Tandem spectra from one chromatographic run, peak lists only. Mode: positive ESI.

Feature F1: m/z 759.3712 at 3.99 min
mass:757.4013 | ab:9
mass:439.2022 | ab:10
mass:438.1967 | ab:30
mass:437.1940 | ab:100
mass:435.2033 | ab:7
mass:191.1418 | ab:7
mass:165.1300 | ab:5

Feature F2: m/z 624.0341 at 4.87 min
mass:624.0286 | ab:4
mass:622.0286 | ab:100
mass:558.0141 | ab:10
mass:540.0023 | ab:28
mass:477.9919 | ab:7
mass:475.9961 | ab:6
mass:433.9906 | ab:3
mass:415.9653 | ab:7
mass:413.9783 | ab:4
mass:395.9753 | ab:8
mass:393.9669 | ab:4
mass:373.9696 | ab:3
mass:353.9570 | ab:4
mass:351.9575 | ab:7
mass:343.1852 | ab:4
mass:292.9269 | ab:3
mass:290.9253 | ab:4
mass:289.9434 | ab:9
mass:287.9471 | ab:4
mass:260.1588 | ab:3

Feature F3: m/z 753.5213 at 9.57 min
mass:751.6270 | ab:8
mass:751.3823 | ab:5
mass:750.6508 | ab:5
mass:667.4965 | ab:6
mass:539.2930 | ab:6
mass:528.5013 | ab:8
mass:527.4966 | ab:7
mass:510.4916 | ab:6
mass:509.4954 | ab:12
mass:490.8304 | ab:6
mass:483.3065 | ab:8
mass:394.3324 | ab:6
mass:337.0996 | ab:6
mass:313.2780 | ab:18
mass:271.1882 | ab:6
mass:186.0812 | ab:7
mass:185.1140 | ab:5
mass:185.0742 | ab:7
mass:184.0732 | ab:100
mass:175.1556 | ab:5
mass:173.1193 | ab:5
mass:161.1151 | ab:7
mass:117.0928 | ab:6
mass:108.0888 | ab:5
mass:103.0723 | ab:6
mass:101.0779 | ab:5

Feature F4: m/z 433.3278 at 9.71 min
mass:433.3276 | ab:100
mass:311.2910 | ab:7

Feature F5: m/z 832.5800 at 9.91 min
mass:832.5704 | ab:9
mass:830.6384 | ab:9
mass:830.5663 | ab:25
mass:781.5362 | ab:7
mass:742.5200 | ab:6
mass:723.4870 | ab:9
mass:695.4583 | ab:9
mass:686.9637 | ab:6
mass:627.3964 | ab:6
mass:429.2880 | ab:8
mass:403.2891 | ab:9
mass:290.1997 | ab:6
mass:289.2072 | ab:6
mass:266.1743 | ab:6
mass:256.1111 | ab:8
mass:254.1005 | ab:8
mass:234.1795 | ab:9
mass:205.1409 | ab:9
mass:185.0774 | ab:9
mass:184.0731 | ab:100
mass:175.1285 | ab:10
mass:173.1175 | ab:15
mass:172.0987 | ab:9
mass:161.1169 | ab:10
mass:159.1425 | ab:9
mass:157.1003 | ab:8
mass:117.0905 | ab:7
mass:115.0769 | ab:12

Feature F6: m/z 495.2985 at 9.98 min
mass:495.2984 | ab:100
mass:415.2672 | ab:6
mass:414.2705 | ab:10
mass:413.2715 | ab:8
mass:355.2625 | ab:3

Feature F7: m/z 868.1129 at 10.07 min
mass:865.4966 | ab:13
mass:839.5615 | ab:19
mass:723.4834 | ab:14
mass:665.4385 | ab:19
mass:648.9302 | ab:12
mass:608.4113 | ab:14
mass:598.3939 | ab:17
mass:594.2703 | ab:18
mass:593.3438 | ab:15
mass:593.2758 | ab:100
mass:592.2698 | ab:33
mass:554.3573 | ab:12
mass:534.3593 | ab:14
mass:533.2567 | ab:36
mass:506.3314 | ab:17
mass:495.3407 | ab:13
mass:483.3753 | ab:14
mass:433.2799 | ab:15
mass:375.2451 | ab:13
mass:335.2417 | ab:14
mass:291.2183 | ab:13
mass:236.1829 | ab:13
mass:233.1738 | ab:14
mass:186.1236 | ab:16
mass:175.1316 | ab:16
mass:173.1187 | ab:18
mass:161.1199 | ab:12
mass:117.0915 | ab:24

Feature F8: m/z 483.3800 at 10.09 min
mass:483.3799 | ab:100
mass:481.3658 | ab:8
mass:413.2720 | ab:5
mass:254.0977 | ab:14

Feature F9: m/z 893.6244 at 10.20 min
mass:891.5851 | ab:14
mass:890.5783 | ab:43
mass:889.5739 | ab:100
mass:888.5671 | ab:8
mass:839.5710 | ab:9
mass:723.4976 | ab:6
mass:612.2801 | ab:9
mass:611.2778 | ab:38
mass:610.2714 | ab:40
mass:609.2686 | ab:28
mass:594.2556 | ab:7
mass:593.2695 | ab:8
mass:592.2607 | ab:8
mass:591.2575 | ab:7
mass:550.2504 | ab:13
mass:549.3633 | ab:7
mass:532.2402 | ab:6
mass:511.8326 | ab:7
mass:424.2793 | ab:7
mass:277.1977 | ab:7
mass:263.1776 | ab:7
mass:233.1743 | ab:6
mass:207.1299 | ab:7
mass:175.1327 | ab:16
mass:165.1257 | ab:6
mass:117.0930 | ab:15
mass:115.0743 | ab:10
mass:101.0789 | ab:8

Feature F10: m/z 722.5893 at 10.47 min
mass:722.5895 | ab:100
mass:709.4670 | ab:12
mass:679.4608 | ab:14
mass:650.5655 | ab:11
mass:648.5530 | ab:25
mass:636.5221 | ab:34
mass:635.6356 | ab:10
mass:635.5228 | ab:97
mass:621.4133 | ab:14
mass:620.4013 | ab:9
mass:590.3923 | ab:9
mass:563.3745 | ab:9
mass:549.3558 | ab:10
mass:533.8375 | ab:9
mass:511.3294 | ab:11
mass:505.3466 | ab:10
mass:491.3231 | ab:10
mass:484.3596 | ab:9
mass:482.3790 | ab:9
mass:453.2890 | ab:15
mass:424.7688 | ab:9
mass:408.3404 | ab:16
mass:295.2049 | ab:9
mass:237.1553 | ab:10
mass:236.1460 | ab:9
mass:234.1766 | ab:9
mass:174.1205 | ab:9
mass:117.0909 | ab:9

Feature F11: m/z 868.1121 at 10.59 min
mass:868.1065 | ab:23
mass:865.5903 | ab:24
mass:839.5668 | ab:35
mass:795.5452 | ab:34
mass:781.5273 | ab:25
mass:679.4603 | ab:25
mass:678.4547 | ab:21
mass:666.4454 | ab:21
mass:665.4416 | ab:42
mass:607.4046 | ab:47
mass:595.2860 | ab:21
mass:594.2739 | ab:41
mass:593.2751 | ab:100
mass:592.2697 | ab:28
mass:563.3717 | ab:34
mass:533.2565 | ab:68
mass:482.3078 | ab:30
mass:447.2955 | ab:27
mass:433.2835 | ab:30
mass:431.2710 | ab:21
mass:424.2735 | ab:27
mass:389.2464 | ab:26
mass:233.1744 | ab:28
mass:175.1324 | ab:52
mass:173.1163 | ab:24
mass:155.1083 | ab:22
mass:117.0910 | ab:44
mass:115.0726 | ab:24

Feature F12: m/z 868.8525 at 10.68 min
mass:853.5949 | ab:15
mass:839.5679 | ab:16
mass:826.5635 | ab:14
mass:738.5143 | ab:14
mass:737.5011 | ab:22
mass:723.4871 | ab:17
mass:709.4660 | ab:19
mass:665.4479 | ab:19
mass:651.4299 | ab:14
mass:621.4203 | ab:16
mass:607.3984 | ab:20
mass:594.2780 | ab:24
mass:593.2738 | ab:100
mass:592.2651 | ab:41
mass:591.3787 | ab:15
mass:563.3811 | ab:14
mass:562.8652 | ab:14
mass:534.2557 | ab:14
mass:533.2510 | ab:33
mass:475.3105 | ab:13
mass:447.2893 | ab:16
mass:219.1557 | ab:14
mass:186.1229 | ab:14
mass:175.1312 | ab:36
mass:173.1167 | ab:15
mass:161.1197 | ab:16
mass:117.0899 | ab:19
mass:115.0743 | ab:43

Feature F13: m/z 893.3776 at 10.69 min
mass:890.5759 | ab:21
mass:889.5721 | ab:100
mass:888.5667 | ab:28
mass:840.5825 | ab:13
mass:839.5808 | ab:15
mass:781.5259 | ab:14
mass:737.4994 | ab:13
mass:723.4817 | ab:15
mass:665.4515 | ab:13
mass:612.2722 | ab:11
mass:611.2771 | ab:22
mass:610.2724 | ab:29
mass:609.2679 | ab:16
mass:607.4056 | ab:13
mass:593.2628 | ab:19
mass:592.2606 | ab:17
mass:563.3721 | ab:11
mass:549.3632 | ab:17
mass:549.2464 | ab:13
mass:539.2382 | ab:16
mass:504.3197 | ab:12
mass:448.2965 | ab:12
mass:288.1964 | ab:11
mass:233.1759 | ab:11
mass:175.1323 | ab:24
mass:173.1181 | ab:14
mass:157.1229 | ab:12
mass:117.0901 | ab:15

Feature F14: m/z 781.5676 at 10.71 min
mass:781.5726 | ab:52
mass:753.5016 | ab:8
mass:737.5005 | ab:10
mass:709.4714 | ab:9
mass:697.4462 | ab:6
mass:685.4520 | ab:9
mass:665.4423 | ab:6
mass:651.4297 | ab:10
mass:637.4113 | ab:6
mass:621.4209 | ab:7
mass:608.3984 | ab:6
mass:607.4016 | ab:9
mass:563.3776 | ab:6
mass:526.3470 | ab:9
mass:504.3235 | ab:6
mass:498.3027 | ab:8
mass:497.3087 | ab:17
mass:491.3184 | ab:7
mass:475.3053 | ab:6
mass:447.2851 | ab:6
mass:233.1737 | ab:10
mass:185.1155 | ab:6
mass:185.0786 | ab:13
mass:184.0736 | ab:100
mass:175.1300 | ab:8
mass:161.1173 | ab:10
mass:157.1225 | ab:6
mass:117.0901 | ab:6

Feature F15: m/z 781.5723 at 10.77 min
mass:781.5768 | ab:87
mass:767.5159 | ab:13
mass:723.4853 | ab:11
mass:709.4634 | ab:11
mass:695.4609 | ab:10
mass:679.4598 | ab:8
mass:620.9146 | ab:10
mass:620.4125 | ab:9
mass:613.3986 | ab:9
mass:607.4048 | ab:11
mass:598.3908 | ab:10
mass:591.3692 | ab:10
mass:579.3588 | ab:8
mass:577.3674 | ab:12
mass:526.3392 | ab:19
mass:525.3359 | ab:17
mass:497.3085 | ab:16
mass:475.3179 | ab:9
mass:387.2391 | ab:8
mass:219.1618 | ab:15
mass:185.0732 | ab:12
mass:184.0741 | ab:100
mass:175.1337 | ab:13
mass:173.1167 | ab:9
mass:161.1188 | ab:9
mass:117.0906 | ab:9
mass:101.0581 | ab:11
mass:99.0812 | ab:9

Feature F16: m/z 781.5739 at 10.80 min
mass:781.5751 | ab:88
mass:767.5120 | ab:11
mass:754.5018 | ab:9
mass:750.7229 | ab:9
mass:737.4908 | ab:12
mass:709.4586 | ab:10
mass:700.4570 | ab:10
mass:695.4448 | ab:8
mass:657.9387 | ab:8
mass:651.4262 | ab:14
mass:637.4092 | ab:8
mass:613.3979 | ab:8
mass:607.3990 | ab:12
mass:593.3824 | ab:8
mass:591.3749 | ab:9
mass:555.3562 | ab:12
mass:535.3351 | ab:12
mass:498.3180 | ab:8
mass:497.3076 | ab:26
mass:491.3221 | ab:8
mass:477.3010 | ab:8
mass:460.2965 | ab:8
mass:447.2956 | ab:10
mass:389.2526 | ab:13
mass:313.2722 | ab:13
mass:185.0776 | ab:10
mass:184.0735 | ab:100
mass:127.0391 | ab:8

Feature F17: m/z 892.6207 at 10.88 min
mass:892.6087 | ab:18
mass:890.5728 | ab:19
mass:889.5734 | ab:78
mass:888.5703 | ab:100
mass:853.5779 | ab:14
mass:781.5283 | ab:23
mass:737.5013 | ab:19
mass:723.4845 | ab:15
mass:679.4583 | ab:14
mass:665.4387 | ab:17
mass:611.2764 | ab:24
mass:610.2715 | ab:59
mass:609.2699 | ab:41
mass:608.2628 | ab:17
mass:592.2629 | ab:51
mass:591.2590 | ab:24
mass:563.3766 | ab:18
mass:549.3657 | ab:17
mass:539.2409 | ab:19
mass:505.3374 | ab:17
mass:447.2999 | ab:14
mass:233.1746 | ab:15
mass:179.1156 | ab:20
mass:175.1331 | ab:33
mass:173.1156 | ab:22
mass:157.1032 | ab:16
mass:117.0890 | ab:29
mass:115.0753 | ab:21

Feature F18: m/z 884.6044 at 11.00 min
mass:881.5826 | ab:7
mass:869.5497 | ab:14
mass:781.5269 | ab:7
mass:751.5211 | ab:7
mass:737.5001 | ab:7
mass:724.5007 | ab:8
mass:692.4738 | ab:7
mass:665.4402 | ab:9
mass:664.4272 | ab:7
mass:642.4221 | ab:7
mass:622.4137 | ab:8
mass:610.2747 | ab:30
mass:609.2728 | ab:100
mass:608.2654 | ab:26
mass:598.3998 | ab:8
mass:592.2640 | ab:30
mass:591.3829 | ab:7
mass:591.2626 | ab:96
mass:549.2458 | ab:13
mass:531.2433 | ab:14
mass:491.3132 | ab:9
mass:375.2367 | ab:7
mass:266.1677 | ab:7
mass:262.2518 | ab:9
mass:233.1758 | ab:8
mass:179.1139 | ab:9
mass:175.1331 | ab:9
mass:173.1187 | ab:9

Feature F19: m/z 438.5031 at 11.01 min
mass:438.5024 | ab:100
mass:214.2542 | ab:6

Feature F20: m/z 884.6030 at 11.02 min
mass:881.6614 | ab:9
mass:881.5978 | ab:11
mass:869.5554 | ab:7
mass:782.5411 | ab:9
mass:709.4780 | ab:7
mass:673.6329 | ab:8
mass:665.4354 | ab:7
mass:651.4150 | ab:7
mass:621.4137 | ab:8
mass:610.2750 | ab:20
mass:609.2720 | ab:89
mass:608.2628 | ab:32
mass:593.2776 | ab:7
mass:592.2606 | ab:19
mass:591.3812 | ab:7
mass:591.2596 | ab:100
mass:549.3704 | ab:10
mass:549.2499 | ab:9
mass:548.2371 | ab:7
mass:547.3491 | ab:7
mass:531.2346 | ab:7
mass:451.3222 | ab:7
mass:262.2563 | ab:8
mass:233.1744 | ab:7
mass:173.1174 | ab:7
mass:161.1160 | ab:8
mass:157.1189 | ab:8
mass:117.0916 | ab:8

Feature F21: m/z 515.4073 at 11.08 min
mass:515.4081 | ab:100
mass:513.3738 | ab:2
mass:471.8086 | ab:2
mass:471.4200 | ab:3
mass:238.1138 | ab:9
mass:237.1094 | ab:70
mass:194.1243 | ab:8
mass:193.1205 | ab:84

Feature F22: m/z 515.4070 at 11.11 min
mass:515.4062 | ab:100
mass:513.3755 | ab:3
mass:489.8067 | ab:3
mass:472.4246 | ab:2
mass:471.4178 | ab:5
mass:453.7878 | ab:3
mass:318.7934 | ab:5
mass:239.1198 | ab:2
mass:238.1106 | ab:7
mass:237.1102 | ab:66
mass:232.1342 | ab:2
mass:194.1225 | ab:15
mass:193.1196 | ab:89

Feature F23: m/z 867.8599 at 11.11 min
mass:825.5485 | ab:20
mass:796.5407 | ab:17
mass:781.5268 | ab:19
mass:767.4924 | ab:16
mass:723.4802 | ab:24
mass:679.4581 | ab:21
mass:665.4529 | ab:19
mass:651.4250 | ab:16
mass:627.9138 | ab:19
mass:621.4139 | ab:23
mass:607.4026 | ab:24
mass:593.2743 | ab:100
mass:592.2675 | ab:33
mass:563.3753 | ab:27
mass:549.3582 | ab:23
mass:534.2544 | ab:16
mass:533.2489 | ab:39
mass:505.3343 | ab:16
mass:491.3172 | ab:16
mass:447.2939 | ab:16
mass:433.2731 | ab:17
mass:231.1564 | ab:16
mass:186.1224 | ab:23
mass:179.1138 | ab:18
mass:175.1330 | ab:30
mass:161.1170 | ab:15
mass:117.0917 | ab:45
mass:115.0769 | ab:17

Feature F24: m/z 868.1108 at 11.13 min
mass:865.8541 | ab:17
mass:826.5538 | ab:26
mass:825.5537 | ab:19
mass:781.5278 | ab:36
mass:737.4977 | ab:17
mass:723.4877 | ab:25
mass:709.4647 | ab:16
mass:679.4607 | ab:22
mass:651.4255 | ab:28
mass:621.4121 | ab:20
mass:607.4014 | ab:24
mass:594.2833 | ab:23
mass:593.2748 | ab:100
mass:592.2682 | ab:46
mass:563.3775 | ab:28
mass:549.3635 | ab:22
mass:534.2529 | ab:16
mass:533.2515 | ab:58
mass:505.3346 | ab:20
mass:491.3228 | ab:19
mass:447.2950 | ab:21
mass:409.2613 | ab:23
mass:175.1363 | ab:24
mass:172.1066 | ab:18
mass:161.1156 | ab:20
mass:157.1205 | ab:18
mass:117.0907 | ab:59
mass:115.0765 | ab:22

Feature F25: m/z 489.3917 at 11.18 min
mass:489.3925 | ab:100
mass:445.3429 | ab:1
mass:193.1206 | ab:1

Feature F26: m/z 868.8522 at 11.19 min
mass:840.5698 | ab:8
mass:795.5434 | ab:10
mass:781.5287 | ab:13
mass:737.5047 | ab:12
mass:723.4826 | ab:17
mass:710.4693 | ab:9
mass:709.4722 | ab:7
mass:679.4594 | ab:7
mass:665.4413 | ab:15
mass:651.4295 | ab:7
mass:622.4189 | ab:7
mass:621.4192 | ab:13
mass:607.3992 | ab:11
mass:594.2778 | ab:34
mass:593.3966 | ab:10
mass:593.2749 | ab:100
mass:592.2688 | ab:44
mass:563.3737 | ab:11
mass:549.3651 | ab:10
mass:534.2570 | ab:21
mass:533.2553 | ab:54
mass:518.3402 | ab:7
mass:505.3367 | ab:10
mass:491.3187 | ab:11
mass:489.3095 | ab:8
mass:447.2932 | ab:9
mass:233.1752 | ab:7
mass:117.0901 | ab:9

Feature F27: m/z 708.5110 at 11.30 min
mass:708.5113 | ab:86
mass:679.4553 | ab:7
mass:665.4587 | ab:18
mass:664.4574 | ab:33
mass:663.4541 | ab:74
mass:608.3989 | ab:9
mass:607.3979 | ab:12
mass:584.3759 | ab:9
mass:552.3313 | ab:9
mass:551.3264 | ab:47
mass:533.3504 | ab:9
mass:505.3295 | ab:11
mass:503.3178 | ab:9
mass:500.4000 | ab:15
mass:496.2657 | ab:34
mass:495.2643 | ab:100
mass:474.3799 | ab:35
mass:473.3678 | ab:14
mass:472.3626 | ab:24
mass:446.3471 | ab:11
mass:440.2108 | ab:9
mass:439.2054 | ab:28
mass:428.3421 | ab:11
mass:384.1413 | ab:7
mass:332.2299 | ab:7
mass:236.1482 | ab:32
mass:219.1569 | ab:8
mass:175.1338 | ab:10

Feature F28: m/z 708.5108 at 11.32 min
mass:708.5090 | ab:69
mass:665.4509 | ab:19
mass:664.5577 | ab:11
mass:664.4561 | ab:34
mass:663.4525 | ab:79
mass:621.4177 | ab:11
mass:608.3945 | ab:9
mass:607.3934 | ab:27
mass:564.3786 | ab:11
mass:552.3345 | ab:15
mass:551.3286 | ab:52
mass:500.3939 | ab:23
mass:497.2664 | ab:10
mass:496.2698 | ab:36
mass:495.2653 | ab:100
mass:474.3825 | ab:42
mass:473.3679 | ab:15
mass:472.3627 | ab:44
mass:456.3662 | ab:11
mass:454.3548 | ab:14
mass:447.2921 | ab:12
mass:446.3457 | ab:20
mass:439.2052 | ab:24
mass:431.2861 | ab:12
mass:236.1512 | ab:43
mass:208.1356 | ab:11
mass:175.1329 | ab:13
mass:161.1168 | ab:10

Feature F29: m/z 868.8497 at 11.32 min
mass:853.5879 | ab:10
mass:840.5750 | ab:13
mass:839.5709 | ab:11
mass:826.5542 | ab:10
mass:796.5597 | ab:9
mass:737.5100 | ab:12
mass:723.4900 | ab:12
mass:709.4689 | ab:9
mass:679.4591 | ab:12
mass:665.4450 | ab:17
mass:651.4258 | ab:16
mass:621.4196 | ab:10
mass:607.4045 | ab:13
mass:594.2799 | ab:30
mass:593.2759 | ab:100
mass:592.2684 | ab:46
mass:534.2581 | ab:17
mass:533.2555 | ab:49
mass:525.3455 | ab:10
mass:505.3364 | ab:14
mass:447.2936 | ab:11
mass:433.2796 | ab:17
mass:389.2484 | ab:10
mass:204.1234 | ab:13
mass:175.1316 | ab:10
mass:117.0924 | ab:12
mass:115.0752 | ab:10
mass:103.0737 | ab:10

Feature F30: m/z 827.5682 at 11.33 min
mass:825.5564 | ab:11
mass:782.5297 | ab:13
mass:781.5357 | ab:17
mass:737.5032 | ab:12
mass:723.4958 | ab:11
mass:721.4716 | ab:10
mass:709.4666 | ab:13
mass:685.4398 | ab:12
mass:665.4412 | ab:13
mass:663.4460 | ab:11
mass:563.3861 | ab:13
mass:503.3124 | ab:13
mass:447.2882 | ab:14
mass:389.2491 | ab:10
mass:273.1826 | ab:11
mass:233.1743 | ab:11
mass:219.1566 | ab:10
mass:201.1262 | ab:10
mass:175.1321 | ab:13
mass:173.1175 | ab:15
mass:168.1139 | ab:15
mass:166.0978 | ab:100
mass:165.1123 | ab:65
mass:164.1187 | ab:20
mass:162.1014 | ab:19
mass:124.0855 | ab:12
mass:117.0905 | ab:10
mass:101.0577 | ab:10

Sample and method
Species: Cyanobacteria
MS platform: maXis
Study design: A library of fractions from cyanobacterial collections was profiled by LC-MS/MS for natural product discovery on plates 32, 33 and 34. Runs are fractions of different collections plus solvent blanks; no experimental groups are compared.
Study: Cyanobacteria Plate 32 33 34
